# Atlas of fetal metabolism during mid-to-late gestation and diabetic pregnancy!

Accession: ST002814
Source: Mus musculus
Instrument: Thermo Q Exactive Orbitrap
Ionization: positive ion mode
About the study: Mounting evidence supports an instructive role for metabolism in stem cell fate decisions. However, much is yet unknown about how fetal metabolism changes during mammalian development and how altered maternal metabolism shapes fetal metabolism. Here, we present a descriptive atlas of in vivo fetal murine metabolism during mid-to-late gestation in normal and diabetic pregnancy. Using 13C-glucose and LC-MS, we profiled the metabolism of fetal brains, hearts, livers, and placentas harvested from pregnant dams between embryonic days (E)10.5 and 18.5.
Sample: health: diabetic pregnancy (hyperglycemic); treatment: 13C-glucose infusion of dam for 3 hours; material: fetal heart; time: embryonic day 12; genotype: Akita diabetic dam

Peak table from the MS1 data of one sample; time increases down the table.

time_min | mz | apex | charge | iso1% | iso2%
4.88 | 248.1629 | 4.0e4 | - | - | -
4.88 | 265.0854 | 3.9e4 | - | - | -
4.88 | 111.0445 | 2.7e4 | - | - | -
4.88 | 368.1488 | 2.6e4 | - | - | -
4.88 | 177.0863 | 2.4e4 | - | - | -
4.93 | 118.0686 | 2.2e5 | - | - | -
4.93 | 676.2099 | 1.7e5 | 1 | 50 | 11
4.93 | 150.0782 | 1.0e5 | - | - | -
4.93 | 118.1063 | 1.0e5 | - | - | -
4.93 | 307.0440 | 6.9e4 | - | - | -
4.93 | 154.0724 | 6.3e4 | - | - | -
4.93 | 128.0710 | 4.8e4 | - | - | -
4.93 | 418.1392 | 4.7e4 | - | - | -
4.93 | 388.1902 | 3.7e4 | - | - | -
4.93 | 233.1136 | 3.0e4 | - | - | -
4.93 | 154.0446 | 3.0e4 | - | - | -
4.93 | 437.1129 | 2.5e4 | - | - | -
4.93 | 174.1491 | 2.2e4 | - | - | -
4.93 | 168.1235 | 2.0e4 | - | - | -
4.93 | 434.0392 | 1.9e4 | - | - | -
4.93 | 147.0556 | 1.7e4 | - | - | -
4.99 | 291.0702 | 1.7e5 | 1 | 13 | -
4.99 | 193.0951 | 1.3e5 | - | - | -
4.99 | 132.0870 | 8.1e4 | - | - | -
4.99 | 212.0827 | 7.4e4 | - | - | -
4.99 | 140.0344 | 6.3e4 | - | - | -
4.99 | 134.1346 | 5.9e4 | - | - | -
4.99 | 286.1593 | 4.5e4 | - | - | -
4.99 | 151.0557 | 3.9e4 | - | - | -
4.99 | 248.1916 | 3.9e4 | - | - | -
4.99 | 319.1154 | 3.8e4 | - | - | -
4.99 | 172.0405 | 3.6e4 | - | - | -
4.99 | 211.0691 | 3.6e4 | - | - | -
4.99 | 251.1965 | 3.1e4 | - | - | -
4.99 | 320.1818 | 2.2e4 | - | - | -
4.99 | 190.0502 | 1.6e4 | - | - | -
5.04 | 361.1464 | 2.0e5 | 1 | 15 | 13
5.04 | 392.1487 | 1.8e5 | 1 | 18 | -
5.04 | 104.0534 | 1.8e5 | - | - | -
5.04 | 118.0799 | 1.1e5 | - | - | -
5.04 | 151.0581 | 9.7e4 | - | - | -
5.04 | 118.0980 | 7.8e4 | - | - | -
5.04 | 765.2280 | 6.8e4 | 1 | 52 | -
5.04 | 414.1307 | 5.2e4 | - | - | -
5.04 | 491.2542 | 4.9e4 | - | - | -
5.04 | 134.0764 | 4.1e4 | - | - | -
5.04 | 102.0556 | 4.0e4 | - | - | -
5.04 | 262.1289 | 4.0e4 | - | - | -
5.04 | 328.2054 | 3.0e4 | - | - | -
5.04 | 98.0970 | 2.9e4 | - | - | -
5.04 | 416.0283 | 2.8e4 | - | - | -
5.04 | 176.1396 | 2.8e4 | - | - | -
5.04 | 172.0606 | 2.8e4 | - | - | -
5.04 | 283.1499 | 1.8e4 | - | - | -
5.09 | 118.0515 | 2.7e5 | - | - | -
5.09 | 116.1076 | 1.4e5 | - | - | -
5.09 | 243.0534 | 1.2e5 | - | - | -
5.09 | 176.1284 | 1.0e5 | - | - | -
5.09 | 150.0375 | 1.0e5 | - | - | -
5.09 | 150.1073 | 9.1e4 | - | - | -
5.09 | 445.1652 | 5.8e4 | - | - | -
5.09 | 184.0608 | 3.8e4 | - | - | -
5.09 | 167.0918 | 3.6e4 | - | - | -
5.09 | 173.1288 | 3.6e4 | - | - | -
5.09 | 248.1047 | 3.0e4 | - | - | -
5.09 | 250.1288 | 2.8e4 | - | - | -
5.09 | 140.0457 | 2.8e4 | - | - | -
5.09 | 164.0568 | 2.5e4 | - | - | -
5.09 | 194.0227 | 2.5e4 | - | - | -
5.09 | 220.1547 | 2.2e4 | - | - | -
5.09 | 149.1176 | 2.0e4 | - | - | -
5.09 | 191.1029 | 1.9e4 | - | - | -
5.09 | 146.1654 | 1.6e4 | - | - | -
5.14 | 227.0794 | 2.4e5 | 1 | 13 | -
5.14 | 213.1235 | 1.4e5 | 1 | 14 | -
5.14 | 119.0843 | 1.2e5 | - | - | -
5.14 | 409.1872 | 1.1e5 | 1 | 28 | -
5.14 | 187.1080 | 9.0e4 | - | - | -
5.14 | 212.0594 | 9.0e4 | - | - | -
5.14 | 118.0962 | 7.4e4 | - | - | -
5.14 | 473.1787 | 6.7e4 | 1 | 26 | -
5.14 | 134.1016 | 5.8e4 | - | - | -
5.14 | 134.1125 | 4.2e4 | - | - | -
5.14 | 170.0426 | 3.5e4 | - | - | -
5.14 | 159.0919 | 3.4e4 | - | - | -
5.14 | 820.2667 | 3.3e4 | - | - | -
5.14 | 375.2029 | 3.3e4 | - | - | -
5.14 | 159.0767 | 2.7e4 | - | - | -
5.14 | 170.0603 | 2.5e4 | - | - | -
5.14 | 152.1283 | 2.0e4 | - | - | -
5.20 | 201.0873 | 2.3e5 | 1 | 14 | 9
5.20 | 416.1853 | 2.1e5 | 1 | 23 | -
5.20 | 141.0297 | 1.5e5 | - | - | -
5.20 | 119.0165 | 1.4e5 | - | - | -
5.20 | 136.0429 | 1.1e5 | - | - | -
5.20 | 146.0603 | 9.8e4 | - | - | -
5.20 | 120.0658 | 8.4e4 | - | - | -
5.20 | 251.1238 | 6.0e4 | - | - | -
5.20 | 106.0504 | 5.4e4 | - | - | -
5.20 | 223.1290 | 5.1e4 | - | - | -
5.20 | 218.1026 | 3.9e4 | - | - | -
5.20 | 372.1510 | 3.4e4 | - | - | -
5.20 | 401.2479 | 2.7e4 | - | - | -
5.20 | 135.1148 | 2.5e4 | - | - | -
5.20 | 763.2310 | 2.1e4 | - | - | -
5.20 | 199.0638 | 1.8e4 | - | - | -
5.20 | 113.0464 | 1.7e4 | - | - | -
5.25 | 114.0555 | 2.3e5 | - | - | -
5.25 | 162.1127 | 9.2e4 | - | - | -
5.25 | 217.1186 | 7.0e4 | - | - | -
5.25 | 144.0810 | 4.9e4 | - | - | -
5.25 | 266.0748 | 4.6e4 | - | - | -
5.25 | 227.0640 | 3.0e4 | - | - | -
5.25 | 284.0989 | 2.2e4 | - | - | -
5.31 | 132.0659 | 2.5e5 | - | - | -
5.31 | 315.1586 | 2.5e5 | 1 | 13 | -
5.31 | 455.1810 | 1.8e5 | 1 | 19 | -
5.31 | 205.0823 | 1.2e5 | - | - | -
5.31 | 487.1789 | 1.1e5 | - | - | -
5.31 | 217.0684 | 3.7e4 | - | - | -
5.31 | 185.0560 | 3.6e4 | - | - | -
5.31 | 186.0765 | 3.5e4 | - | - | -
5.31 | 248.1132 | 3.2e4 | - | - | -
5.31 | 203.1030 | 2.8e4 | - | - | -
5.31 | 124.0972 | 1.8e4 | - | - | -
5.31 | 616.0732 | 1.8e4 | - | - | -
5.31 | 467.0434 | 1.7e4 | - | - | -
5.36 | 838.2047 | 1.3e5 | 1 | 42 | -
5.36 | 336.0879 | 8.0e4 | - | - | -
5.36 | 301.0116 | 7.9e4 | - | - | -
5.36 | 201.0233 | 7.9e4 | - | - | -
5.36 | 201.1268 | 4.7e4 | - | - | -
5.36 | 483.1201 | 3.2e4 | - | - | -
5.36 | 201.0386 | 3.0e4 | - | - | -
5.36 | 782.5699 | 2.4e4 | - | - | -
5.36 | 186.1240 | 2.4e4 | - | - | -
5.36 | 236.1131 | 2.3e4 | - | - | -
5.36 | 129.0662 | 2.3e4 | - | - | -
5.36 | 275.1028 | 2.3e4 | - | - | -
5.36 | 420.1980 | 2.2e4 | - | - | -
5.36 | 230.1025 | 2.1e4 | - | - | -
5.36 | 231.1167 | 2.0e4 | - | - | -
5.36 | 264.0610 | 1.9e4 | - | - | -
5.36 | 274.1056 | 1.8e4 | - | - | -
5.36 | 201.1123 | 1.4e4 | - | - | -
5.42 | 194.0486 | 2.1e5 | 1 | 7 | -
5.42 | 261.1447 | 1.7e5 | 1 | 11 | -
5.42 | 409.0834 | 1.4e5 | - | - | -
5.42 | 501.0569 | 1.2e5 | - | - | -
5.42 | 212.1058 | 1.2e5 | - | - | -
5.42 | 412.1404 | 1.0e5 | - | - | -
5.42 | 226.0746 | 9.9e4 | - | - | -
5.42 | 201.0623 | 9.4e4 | - | - | -
5.42 | 200.9767 | 9.1e4 | - | - | -
5.42 | 232.0947 | 9.0e4 | - | - | -
5.42 | 222.0974 | 8.7e4 | - | - | -
5.42 | 212.1121 | 8.2e4 | - | - | -
5.42 | 201.0448 | 8.1e4 | - | - | -
5.42 | 327.0082 | 7.1e4 | - | - | -
5.42 | 322.0527 | 6.8e4 | - | - | -
5.42 | 246.1101 | 6.3e4 | - | - | -
5.42 | 390.1332 | 6.1e4 | - | - | -
5.42 | 527.0536 | 5.7e4 | - | - | -
5.42 | 443.0539 | 5.6e4 | - | - | -
5.42 | 382.0931 | 5.3e4 | - | - | -
5.42 | 184.0720 | 5.3e4 | - | - | -
5.42 | 130.1594 | 4.9e4 | - | - | -
5.42 | 147.0766 | 4.8e4 | - | - | -
5.42 | 266.1237 | 4.6e4 | - | - | -
5.42 | 167.0454 | 4.4e4 | - | - | -
5.42 | 469.0501 | 4.3e4 | - | - | -
5.42 | 512.1000 | 4.3e4 | - | - | -
5.42 | 639.0907 | 4.2e4 | - | - | -
5.42 | 466.1202 | 4.1e4 | - | - | -
5.42 | 538.0962 | 3.9e4 | - | - | -
5.42 | 487.0610 | 3.5e4 | - | - | -
5.42 | 642.1534 | 3.5e4 | - | - | -
5.42 | 320.1108 | 3.5e4 | - | - | -
5.42 | 287.0157 | 2.9e4 | - | - | -
5.42 | 483.0469 | 2.9e4 | - | - | -
5.42 | 261.0853 | 2.9e4 | - | - | -
5.42 | 238.1076 | 2.8e4 | - | - | -
5.42 | 461.1899 | 2.8e4 | - | - | -
5.42 | 182.0485 | 2.7e4 | - | - | -
5.42 | 166.0978 | 2.6e4 | - | - | -
5.42 | 160.9668 | 2.4e4 | - | - | -
5.42 | 342.2024 | 2.3e4 | - | - | -
5.42 | 245.0901 | 2.3e4 | - | - | -
5.42 | 645.2097 | 2.2e4 | - | - | -
5.42 | 237.0872 | 2.2e4 | - | - | -
5.42 | 264.0485 | 2.2e4 | - | - | -
5.42 | 129.1026 | 2.1e4 | - | - | -
5.42 | 814.2262 | 2.0e4 | - | - | -
5.42 | 247.1032 | 2.0e4 | - | - | -
5.42 | 215.1393 | 1.9e4 | - | - | -
5.42 | 605.0304 | 1.8e4 | - | - | -
5.42 | 182.1027 | 1.6e4 | - | - | -
5.42 | 203.1838 | 1.6e4 | - | - | -
5.46 | 371.1580 | 2.5e5 | 1 | 16 | -
5.46 | 279.0298 | 2.5e5 | - | - | -
5.46 | 282.1199 | 2.3e5 | 1 | 14 | -
5.46 | 239.0083 | 2.2e5 | - | - | -
5.46 | 348.1420 | 2.2e5 | 1 | 12 | -
5.46 | 645.1074 | 1.7e5 | 1 | 16 | -
5.46 | 231.0978 | 1.6e5 | 1 | 11 | -
5.46 | 212.1288 | 1.4e5 | - | - | -
5.46 | 160.0607 | 1.3e5 | - | - | -
5.46 | 431.0651 | 1.2e5 | 1 | 19 | -
5.46 | 623.1247 | 1.1e5 | - | - | -
5.46 | 119.0707 | 1.0e5 | - | - | -
5.46 | 295.1291 | 9.5e4 | 1 | 19 | -
5.46 | 631.1113 | 8.3e4 | 1 | 23 | -
5.46 | 418.1645 | 6.6e4 | - | - | -
5.46 | 116.1439 | 6.1e4 | - | - | -
5.46 | 509.0430 | 5.8e4 | - | - | -
5.46 | 656.1492 | 5.7e4 | - | - | -
5.46 | 101.0603 | 5.2e4 | - | - | -
5.46 | 308.0914 | 5.2e4 | - | - | -
5.46 | 165.0314 | 5.2e4 | - | - | -
5.46 | 634.1691 | 5.0e4 | - | - | -
5.46 | 180.0869 | 5.0e4 | - | - | -
5.46 | 82.9894 | 4.6e4 | - | - | -
5.46 | 408.0882 | 4.2e4 | - | - | -
5.46 | 450.0970 | 4.0e4 | - | - | -
5.46 | 653.0929 | 3.8e4 | - | - | -
5.46 | 374.1381 | 3.5e4 | - | - | -
5.46 | 512.1674 | 3.5e4 | - | - | -
5.46 | 430.0687 | 3.4e4 | - | - | -
5.46 | 260.0701 | 3.2e4 | - | - | -
5.46 | 154.0501 | 3.0e4 | - | - | -
5.46 | 163.0603 | 2.8e4 | - | - | -
5.46 | 244.1181 | 2.8e4 | - | - | -
5.46 | 188.0379 | 2.3e4 | - | - | -
5.46 | 193.1340 | 2.2e4 | - | - | -
5.46 | 630.1137 | 2.2e4 | - | - | -
5.46 | 657.2031 | 2.0e4 | - | - | -
5.46 | 587.0200 | 1.9e4 | - | - | -
5.46 | 196.0807 | 1.7e4 | - | - | -
5.46 | 249.0308 | 1.4e4 | - | - | -
5.52 | 816.2227 | 2.7e5 | 1 | 45 | 14
5.52 | 445.0615 | 1.3e5 | - | - | -
5.52 | 213.0945 | 9.9e4 | - | - | -
5.52 | 526.1624 | 9.3e4 | 1 | 27 | -
5.52 | 518.1769 | 8.3e4 | - | - | -
5.52 | 439.0545 | 6.8e4 | - | - | -
5.52 | 406.1821 | 3.7e4 | - | - | -
5.52 | 614.1813 | 3.7e4 | - | - | -
5.52 | 661.0781 | 3.2e4 | - | - | -
5.52 | 359.1849 | 3.0e4 | - | - | -
5.52 | 861.1161 | 2.9e4 | - | - | -
5.52 | 196.0971 | 2.8e4 | - | - | -
5.52 | 201.0712 | 2.7e4 | - | - | -
5.52 | 404.9857 | 2.5e4 | - | - | -
5.52 | 183.0421 | 2.0e4 | - | - | -
5.52 | 348.2020 | 1.9e4 | - | - | -
5.52 | 228.2325 | 1.8e4 | - | - | -
5.52 | 213.1124 | 1.6e4 | - | - | -
5.52 | 342.9823 | 1.5e4 | - | - | -
5.57 | 396.1089 | 2.4e5 | - | - | -
5.57 | 224.1131 | 1.8e5 | 1 | 8 | 8
5.57 | 422.1053 | 1.2e5 | 1 | 21 | -
5.57 | 529.2197 | 9.5e4 | - | - | -
5.57 | 192.0869 | 9.5e4 | - | - | -
5.57 | 212.1797 | 4.9e4 | - | - | -
5.57 | 178.1076 | 3.6e4 | - | - | -
5.57 | 421.1087 | 3.5e4 | - | - | -
5.57 | 461.0358 | 3.3e4 | - | - | -
5.57 | 667.0884 | 2.9e4 | - | - | -
5.57 | 604.1402 | 2.6e4 | - | - | -
5.57 | 343.1534 | 2.4e4 | - | - | -
5.57 | 168.0692 | 2.1e4 | - | - | -
5.57 | 245.0772 | 2.0e4 | - | - | -
5.57 | 488.1823 | 1.9e4 | - | - | -
5.57 | 410.0877 | 1.6e4 | - | - | -
5.57 | 271.1292 | 1.4e4 | - | - | -
5.62 | 175.0716 | 2.0e5 | - | - | -
5.62 | 118.0727 | 1.5e5 | - | - | -
5.62 | 212.0871 | 1.4e5 | - | - | -
5.62 | 212.0628 | 1.3e5 | - | - | -
5.62 | 356.2181 | 1.1e5 | 1 | 18 | -
5.62 | 212.0128 | 9.0e4 | - | - | -
5.62 | 245.0164 | 8.2e4 | - | - | -
5.62 | 118.0949 | 6.6e4 | - | - | -
5.62 | 278.1237 | 6.5e4 | - | - | -
5.62 | 352.1715 | 6.1e4 | - | - | -
5.62 | 212.1156 | 5.7e4 | - | - | -
5.62 | 292.1505 | 5.7e4 | - | - | -
5.62 | 212.0526 | 4.9e4 | - | - | -
5.62 | 235.0928 | 4.5e4 | - | - | -
5.62 | 306.1913 | 3.8e4 | - | - | -
5.62 | 500.0824 | 3.6e4 | - | - | -
5.62 | 120.0933 | 3.3e4 | - | - | -
5.62 | 339.1766 | 3.0e4 | - | - | -
5.62 | 500.2972 | 2.7e4 | - | - | -
5.62 | 150.1127 | 2.5e4 | - | - | -
5.62 | 238.1287 | 2.3e4 | - | - | -
5.62 | 320.1707 | 2.2e4 | - | - | -
5.67 | 210.0434 | 1.6e5 | - | - | -
5.67 | 118.0736 | 1.6e5 | - | - | -
5.67 | 118.1012 | 1.6e5 | - | - | -
5.67 | 733.2544 | 1.5e5 | 1 | 43 | 13
5.67 | 118.1202 | 1.3e5 | - | - | -
5.67 | 212.1302 | 1.2e5 | - | - | -
5.67 | 206.1390 | 1.1e5 | - | - | -
5.67 | 341.1743 | 1.0e5 | - | - | -
5.67 | 269.1358 | 8.2e4 | - | - | -
5.67 | 282.0834 | 6.1e4 | - | - | -
5.67 | 216.1233 | 4.2e4 | - | - | -
5.67 | 277.0856 | 3.9e4 | - | - | -
5.67 | 327.1219 | 3.8e4 | - | - | -
5.67 | 164.0671 | 3.3e4 | - | - | -
5.67 | 158.0450 | 2.9e4 | - | - | -
5.67 | 215.1030 | 2.4e4 | - | - | -
5.67 | 198.1241 | 2.3e4 | - | - | -
5.67 | 84.0815 | 2.2e4 | - | - | -
5.67 | 171.1011 | 2.1e4 | - | - | -
5.67 | 111.0212 | 1.4e4 | - | - | -
5.73 | 116.0375 | 2.2e5 | - | - | -
5.73 | 188.0920 | 1.4e5 | 1 | 14 | 27
5.73 | 118.0822 | 1.2e5 | - | - | -
5.73 | 118.0504 | 9.0e4 | - | - | -
5.73 | 358.1068 | 7.1e4 | - | - | -
5.73 | 100.0399 | 5.1e4 | - | - | -
5.73 | 212.0733 | 4.9e4 | - | - | -
5.73 | 187.0715 | 3.2e4 | - | - | -
5.73 | 257.0745 | 3.1e4 | - | - | -
5.73 | 380.1285 | 3.1e4 | - | - | -
5.73 | 422.1828 | 2.5e4 | - | - | -
5.73 | 119.0929 | 2.1e4 | - | - | -
5.73 | 155.0106 | 2.0e4 | - | - | -
5.73 | 288.2032 | 1.6e4 | - | - | -
5.78 | 117.0678 | 2.3e5 | - | - | -
5.78 | 359.1563 | 5.4e4 | - | - | -
5.78 | 394.0927 | 5.0e4 | - | - | -
5.78 | 416.0889 | 2.4e4 | - | - | -
5.78 | 192.1232 | 2.0e4 | - | - | -
5.83 | 267.1201 | 1.9e5 | - | - | -
5.83 | 400.1152 | 1.6e5 | 1 | 20 | -
5.83 | 267.0589 | 4.0e4 | - | - | -
5.83 | 350.1560 | 4.0e4 | - | - | -
5.83 | 420.0894 | 3.3e4 | - | - | -
5.83 | 589.2206 | 3.0e4 | - | - | -
5.83 | 218.1139 | 2.4e4 | - | - | -
5.88 | 482.1554 | 2.2e5 | 1 | 16 | -
5.88 | 117.0598 | 1.2e5 | - | - | -
5.88 | 379.1367 | 1.2e5 | - | - | -
5.88 | 203.1392 | 1.0e5 | - | - | -
5.88 | 397.3426 | 9.0e4 | - | - | -
5.88 | 309.1478 | 7.4e4 | - | - | -
5.88 | 618.1831 | 4.9e4 | - | - | -
5.88 | 325.1065 | 4.7e4 | - | - | -
5.88 | 376.1173 | 3.5e4 | - | - | -
5.88 | 729.2434 | 3.4e4 | - | - | -
5.88 | 337.1606 | 3.3e4 | - | - | -
5.88 | 456.1041 | 3.0e4 | - | - | -
5.88 | 354.2850 | 1.8e4 | - | - | -
5.93 | 286.1761 | 1.2e5 | - | - | -
5.93 | 354.2024 | 1.1e5 | 1 | 23 | -
5.93 | 120.0845 | 7.3e4 | - | - | -
5.93 | 786.1629 | 6.9e4 | - | - | -
5.93 | 498.2810 | 6.1e4 | - | - | -
5.93 | 174.0389 | 4.6e4 | - | - | -
5.93 | 504.1370 | 4.6e4 | - | - | -
5.93 | 219.1747 | 4.0e4 | - | - | -
5.93 | 360.0794 | 2.7e4 | - | - | -
5.93 | 227.1392 | 2.0e4 | - | - | -
5.99 | 160.0347 | 1.2e5 | - | - | -
5.99 | 71.0693 | 6.1e4 | - | - | -
5.99 | 422.1590 | 5.4e4 | - | - | -
5.99 | 306.0810 | 5.4e4 | - | - | -
5.99 | 157.0974 | 5.3e4 | - | - | -
5.99 | 211.1055 | 3.7e4 | - | - | -
5.99 | 381.1799 | 3.6e4 | - | - | -
5.99 | 174.1491 | 3.3e4 | - | - | -
5.99 | 198.0891 | 2.5e4 | - | - | -
5.99 | 245.1245 | 2.4e4 | - | - | -
5.99 | 190.0502 | 1.7e4 | - | - | -
6.04 | 343.2340 | 1.8e5 | 1 | 20 | -
6.04 | 173.0922 | 1.5e5 | - | - | -
6.04 | 284.0989 | 1.2e5 | - | - | -
6.04 | 154.0267 | 9.6e4 | - | - | -
6.04 | 172.1207 | 9.3e4 | - | - | -
6.04 | 253.1160 | 7.3e4 | - | - | -
6.04 | 232.1315 | 2.5e4 | - | - | -
6.10 | 116.0612 | 2.6e5 | - | - | -
6.10 | 136.0759 | 2.1e5 | - | - | -
6.10 | 122.1171 | 1.7e5 | - | - | -
6.10 | 248.1242 | 1.5e5 | - | - | -
6.10 | 209.0689 | 4.3e4 | - | - | -
6.15 | 122.0861 | 2.5e5 | - | - | -
6.15 | 122.0767 | 2.4e5 | - | - | -
6.15 | 160.1543 | 2.3e5 | - | - | -
6.15 | 115.0508 | 1.6e5 | - | - | -
6.15 | 123.0787 | 1.3e5 | - | - | -
6.15 | 273.1229 | 9.4e4 | - | - | -
6.15 | 411.1461 | 7.0e4 | - | - | -
6.15 | 219.1340 | 5.7e4 | - | - | -
6.15 | 326.0141 | 5.4e4 | - | - | -
6.15 | 204.0634 | 5.4e4 | - | - | -
6.15 | 737.2498 | 5.0e4 | - | - | -
